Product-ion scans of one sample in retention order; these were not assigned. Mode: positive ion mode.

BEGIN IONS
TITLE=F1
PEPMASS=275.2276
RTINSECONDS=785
67.0538 145
69.0695 70
79.0553 108
81.0711 213
91.0559 116
93.0697 209
95.0862 145
107.0855 190
109.1054 64
119.0824 72
131.0852 66
133.1004 125
135.1182 999
136.1252 62
147.1158 129
159.1155 334
161.1300 129
163.1484 87
175.1445 76
187.1456 69
229.1979 78
257.2120 80
END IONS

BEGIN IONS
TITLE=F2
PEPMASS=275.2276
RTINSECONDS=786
79.0541 156
81.0700 122
91.0547 122
93.0695 145
95.0849 174
105.0702 185
107.0854 156
121.0970 64
131.0841 52
133.1003 118
134.1008 58
135.1172 999
136.1192 102
145.1031 82
147.1162 89
149.1326 66
159.1192 190
161.1319 52
179.1425 53
185.1252 65
187.1511 76
257.2354 67
END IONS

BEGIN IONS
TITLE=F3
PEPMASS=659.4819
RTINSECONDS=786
133.0984 32
303.2315 999
304.2378 185
321.2429 587
322.2442 139
END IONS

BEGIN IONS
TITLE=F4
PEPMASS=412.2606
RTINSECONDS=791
119.0840 55
133.1003 63
147.1134 52
167.0961 41
205.1705 46
223.0988 49
225.1622 47
243.2023 45
257.2359 39
263.1876 55
270.1933 38
271.2093 183
272.2033 89
281.1900 128
287.1938 36
299.1990 999
300.2009 139
317.2104 199
318.2400 53
335.2308 37
359.2243 139
360.2306 37
END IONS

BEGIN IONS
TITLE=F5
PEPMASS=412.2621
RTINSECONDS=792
95.0880 71
133.1049 97
145.0967 59
147.1124 60
149.0939 62
185.1280 76
193.1917 51
212.1433 51
253.2008 96
271.2115 249
272.2072 79
281.1938 147
289.2166 82
299.1992 999
300.2009 185
315.2107 58
317.2123 215
318.2154 81
318.2589 55
359.2180 79
360.2221 64
360.2714 68
END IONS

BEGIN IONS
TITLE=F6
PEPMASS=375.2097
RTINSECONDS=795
67.0547 203
83.0481 554
95.0487 999
95.0844 193
107.0871 163
119.0853 177
121.1001 130
133.1034 261
135.0806 136
135.1162 418
147.1149 427
161.1331 136
173.1307 156
175.1464 188
185.1356 137
191.1446 347
201.1263 622
243.1706 135
269.1906 149
281.1903 151
299.2011 225
315.1977 251
END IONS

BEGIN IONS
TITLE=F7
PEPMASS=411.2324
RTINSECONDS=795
105.0667 116
133.0992 106
145.1079 81
149.0972 92
161.0941 86
187.1534 150
213.1566 98
243.2032 103
271.2005 205
281.1895 171
289.2175 336
297.1783 101
299.2045 999
300.2068 249
315.1967 84
317.2113 909
318.2100 123
318.2542 78
335.2236 131
347.2159 86
359.2339 106
377.2258 74
END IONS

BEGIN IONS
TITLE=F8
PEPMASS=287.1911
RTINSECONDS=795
81.0689 94
91.0546 124
93.0715 124
95.0492 128
95.0857 108
105.0693 221
107.0852 232
109.0995 115
119.0843 189
131.0875 109
133.1021 371
143.0855 153
145.0998 155
147.1157 114
157.1019 171
159.1167 999
160.1207 169
161.1003 73
171.1181 156
173.1286 88
185.1359 148
213.1617 226
END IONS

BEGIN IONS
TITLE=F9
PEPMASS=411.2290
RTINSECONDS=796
95.0836 120
133.1016 124
149.1006 145
173.1306 119
187.1467 207
201.1394 91
203.1476 95
219.1336 146
253.2026 94
271.2023 213
275.1975 165
276.2132 82
281.1900 175
289.2115 240
297.1845 143
299.2013 999
300.2021 190
317.2092 661
318.2131 316
335.2293 295
377.2360 156
377.2900 124
END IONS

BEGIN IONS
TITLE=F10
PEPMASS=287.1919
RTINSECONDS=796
81.0702 176
91.0544 86
93.0691 118
95.0857 235
105.0694 241
107.0862 210
109.1007 137
119.0863 115
131.0848 168
133.1022 390
143.0849 166
145.1006 209
147.1153 106
157.1006 173
159.1163 999
160.1229 163
171.1185 114
173.1301 113
175.1460 73
185.1271 131
187.1517 103
213.1656 223
END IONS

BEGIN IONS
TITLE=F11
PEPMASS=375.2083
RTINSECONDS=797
67.0545 194
83.0487 439
95.0493 999
95.0884 147
105.0745 127
107.0883 168
113.0935 124
119.0832 209
133.0988 389
135.1189 273
147.1172 158
157.1017 140
159.1140 150
173.1297 172
191.1445 125
201.1250 629
241.1915 144
271.2152 187
297.1931 153
299.2061 337
315.1937 265
317.2103 120
END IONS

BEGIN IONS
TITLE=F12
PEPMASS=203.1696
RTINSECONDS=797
67.0533 261
69.0702 189
79.0526 120
81.0694 449
83.0877 88
91.0548 269
93.0717 198
95.0849 562
96.0895 90
105.0707 999
107.0855 299
109.1024 265
117.0687 83
119.0845 706
120.0882 66
121.1014 120
131.0803 103
133.1031 341
134.1017 96
145.1012 107
147.1204 347
161.1325 100
END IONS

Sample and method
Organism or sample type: Eremophila simulans
Mass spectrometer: micrOTOF-Q II
Study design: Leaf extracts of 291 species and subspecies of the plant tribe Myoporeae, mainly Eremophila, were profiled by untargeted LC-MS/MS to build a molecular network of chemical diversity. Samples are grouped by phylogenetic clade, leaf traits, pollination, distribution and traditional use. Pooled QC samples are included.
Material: leaf extract
Setting: eremean
Phylogenetic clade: h12
Title: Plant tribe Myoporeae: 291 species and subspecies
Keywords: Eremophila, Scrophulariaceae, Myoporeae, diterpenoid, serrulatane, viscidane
